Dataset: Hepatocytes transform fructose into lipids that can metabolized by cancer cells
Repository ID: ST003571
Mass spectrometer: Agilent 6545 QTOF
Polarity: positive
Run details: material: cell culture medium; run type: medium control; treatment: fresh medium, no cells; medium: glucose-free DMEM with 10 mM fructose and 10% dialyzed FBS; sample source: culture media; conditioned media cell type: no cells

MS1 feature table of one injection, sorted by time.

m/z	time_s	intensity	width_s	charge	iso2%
159.1	83	5.7e2	8	-	-
407.2	83	4.4e2	6	-	-
467.2	83	4.3e2	5	-	-
421.2	83	4.3e2	3	-	-
506.3	83	3.4e2	5	-	-
181.2	84	5.8e2	5	-	-
151.1	84	5.6e2	7	-	-
150.0	84	4.5e2	8	-	-
168.1	84	3.9e2	6	-	-
206.2	84	2.9e2	3	-	-
569.3	84	6.1e2	5	-	-
459.3	84	4.8e2	6	-	-
613.3	84	4.8e2	5	-	-
211.1	84	4.3e2	7	-	-
550.3	84	3.7e2	4	-	-
848.5	84	3.6e2	11	-	-
209.1	85	5.9e2	8	-	-
383.1	85	5.1e2	4	-	-
418.3	85	4.6e2	6	-	-
485.4	85	4.3e2	3	-	-
503.3	85	3.1e2	3	-	-
423.2	86	6.2e2	5	-	-
430.9	86	5.6e2	4	-	-
150.1	86	5.1e2	5	-	-
267.1	86	4.8e2	10	-	-
462.3	86	4.7e2	6	-	-
374.2	86	4.4e2	7	-	-
165.1	86	4.3e2	2	-	-
702.9	86	3.5e2	2	-	-
296.2	86	2.6e2	3	-	-
315.3	86	4.9e2	6	-	-
362.2	86	4.2e2	4	-	-
566.9	86	4.2e2	2	-	-
220.1	86	3.5e2	8	-	-
363.2	87	4.4e2	3	-	-
498.9	87	2.9e2	3	-	-
247.1	87	5.4e2	6	-	-
453.2	87	4.1e2	3	-	-
289.1	88	5.1e2	6	-	-
184.2	88	4.2e2	8	-	-
446.3	88	5.4e2	11	-	-
319.2	88	4.9e2	3	-	-
275.1	88	3.8e2	8	-	-
333.1	88	3.5e2	7	-	-
259.1	88	3.3e2	4	-	-
314.2	89	5.6e2	6	-	-
205.1	89	4.6e2	8	-	-
358.2	89	6.0e2	7	-	-
231.1	89	4.4e2	3	-	-
286.9	90	4.9e2	5	-	-
230.2	90	3.0e2	4	-	-
462.8	91	5.6e2	8	-	-
682.8	91	3.3e2	3	-	-
660.8	92	3.7e2	8	-	-
456.8	92	3.7e2	4	-	-
294.2	92	3.7e2	9	-	-
245.1	92	5.8e2	8	-	-
356.2	92	4.2e2	2	-	-
206.2	92	3.0e2	2	-	-
193.1	93	4.8e2	7	-	-
1051.7	93	4.3e2	3	-	-
236.2	93	4.0e2	2	-	-
478.8	93	3.0e2	4	-	-
289.2	93	4.7e2	6	-	-
229.2	94	3.4e2	6	-	-
638.8	94	5.0e2	18	-	-
814.8	95	4.5e2	20	-	-
236.9	95	4.3e2	9	-	-
434.8	95	3.5e2	7	-	-
216.1	95	6.2e2	7	-	-
250.2	95	4.7e2	5	-	-
287.1	95	4.4e2	6	-	-
150.1	95	3.7e2	6	-	-
238.1	95	3.1e2	4	-	-
194.1	96	4.1e2	7	-	-
232.1	96	3.5e2	5	-	-
632.8	96	3.3e2	5	-	-
203.1	96	6.3e2	6	-	-
836.8	96	3.4e2	9	-	-
412.9	96	3.2e2	3	-	-
202.1	97	4.5e2	8	-	-
468.3	97	3.7e2	4	-	-
200.0	97	3.4e2	4	-	-
234.1	97	4.7e2	2	-	-
848.5	97	3.8e2	29	-	-
222.1	97	2.9e2	4	-	-
251.1	98	5.3e2	9	-	-
610.8	98	3.8e2	8	-	-
804.5	98	3.7e2	37	-	-
370.1	98	3.6e2	3	-	-
1166.7	98	3.5e2	16	-	-
670.4	98	3.1e2	3	-	-
596.4	98	2.9e2	2	-	-
181.2	98	5.3e2	11	-	-
345.2	98	5.2e2	7	-	-
892.5	98	3.4e2	3	-	-
572.4	98	3.1e2	9	-	-
1342.7	98	3.1e2	4	-	-
263.2	99	5.2e2	6	-	-
195.2	99	4.0e2	5	-	-
521.3	99	3.0e2	5	-	-
193.1	100	4.3e2	6	-	-
251.2	100	4.1e2	12	-	-
296.2	100	4.3e2	6	-	-
257.1	100	4.0e2	6	-	-
968.8	101	6.3e2	101	-	-
672.4	101	3.0e2	3	-	-
403.2	102	4.2e2	9	-	-
195.2	102	3.4e2	3	-	-
240.2	102	5.2e2	7	-	-
412.9	103	4.4e2	13	-	-
236.1	103	3.4e2	3	-	-
265.1	103	3.1e2	2	-	-
760.5	104	2.9e2	3	-	-
588.8	104	3.2e2	15	-	-
398.3	106	3.7e2	6	-	-
244.2	106	3.5e2	4	-	-
668.0	106	4.8e2	14	-	-
265.1	107	5.7e2	3	-	-
668.5	107	4.5e2	2	-	-
449.1	107	4.1e2	4	-	-
428.3	107	2.5e2	3	-	-
451.2	109	4.7e2	9	-	-
990.7	109	3.5e2	20	-	-
528.4	109	2.9e2	11	-	-
704.9	109	2.8e2	6	-	-
716.4	109	3.8e2	22	-	-
668.5	110	4.1e2	4	-	-
227.2	110	3.0e2	8	-	-
456.3	111	4.3e2	7	-	-
209.2	112	3.9e2	9	-	-
892.5	112	3.6e2	20	-	-
279.2	112	3.4e2	5	-	-
211.2	114	4.6e2	12	-	-
261.1	114	4.3e2	2	-	-
175.1	115	5.2e2	9	-	-
447.3	116	3.4e2	2	-	-
193.2	116	3.6e2	3	-	-
506.2	116	3.4e2	8	-	-
514.4	117	3.9e2	9	-	-
504.3	117	3.7e2	5	-	-
533.3	117	5.9e2	7	-	-
246.2	117	5.4e2	4	-	-
793.4	117	3.8e2	4	-	-
185.1	118	5.3e2	7	-	-
158.2	118	4.2e2	5	-	-
462.3	118	3.4e2	5	-	-
219.2	119	5.2e2	2	-	-
445.2	119	5.2e2	9	-	-
418.2	119	4.9e2	8	-	-
1342.7	119	3.6e2	17	-	-
527.3	119	3.2e2	5	-	-
407.2	119	4.7e2	6	-	-
189.1	119	4.7e2	5	-	-
623.4	120	3.6e2	5	-	-
1672.6	120	2.7e2	3	-	-
250.1	120	5.8e2	15	-	-
518.3	120	5.0e2	7	-	-
371.2	120	5.0e2	4	-	-
601.4	121	5.0e2	7	-	-
579.9	121	3.7e2	6	-	-
760.5	121	3.3e2	23	-	-
579.4	122	5.4e2	8	-	-
557.3	122	5.3e2	11	-	-
513.8	122	3.8e2	10	-	-
557.9	122	4.5e2	7	-	-
920.6	123	5.9e2	9	-	-
566.8	123	3.3e2	7	-	-
1452.7	123	2.7e2	7	-	-
964.6	123	5.0e2	7	-	-
535.8	123	4.3e2	8	-	-
491.8	123	3.8e2	8	-	-
1008.6	123	3.2e2	5	-	-
409.3	124	3.7e2	6	-	-
880.8	124	3.5e2	18	-	-
447.3	125	6.2e2	10	-	-
253.2	125	4.6e2	6	-	-
833.5	126	5.2e2	11	-	-
892.5	126	3.6e2	8	-	-
412.9	126	3.3e2	6	-	-
469.3	127	5.8e2	11	-	-
469.8	127	5.6e2	10	-	-
572.4	127	3.3e2	5	-	-
848.5	127	3.1e2	4	-	-
425.3	127	2.6e2	4	-	-
1254.7	130	3.0e2	16	-	-
764.8	131	3.7e2	9	-	-
255.2	131	3.3e2	3	-	-
1518.6	131	2.9e2	7	-	-
657.4	132	5.8e2	10	-	-
716.4	132	3.9e2	22	-	-
440.3	132	3.4e2	5	-	-
237.2	132	3.9e2	7	-	-
515.4	132	2.4e2	3	-	-
588.8	133	3.3e2	20	-	-
514.4	134	4.8e2	8	-	-
848.5	134	3.1e2	5	-	-
390.9	135	3.2e2	13	-	-
484.4	135	3.1e2	2	-	-
269.2	136	5.0e2	6	-	-
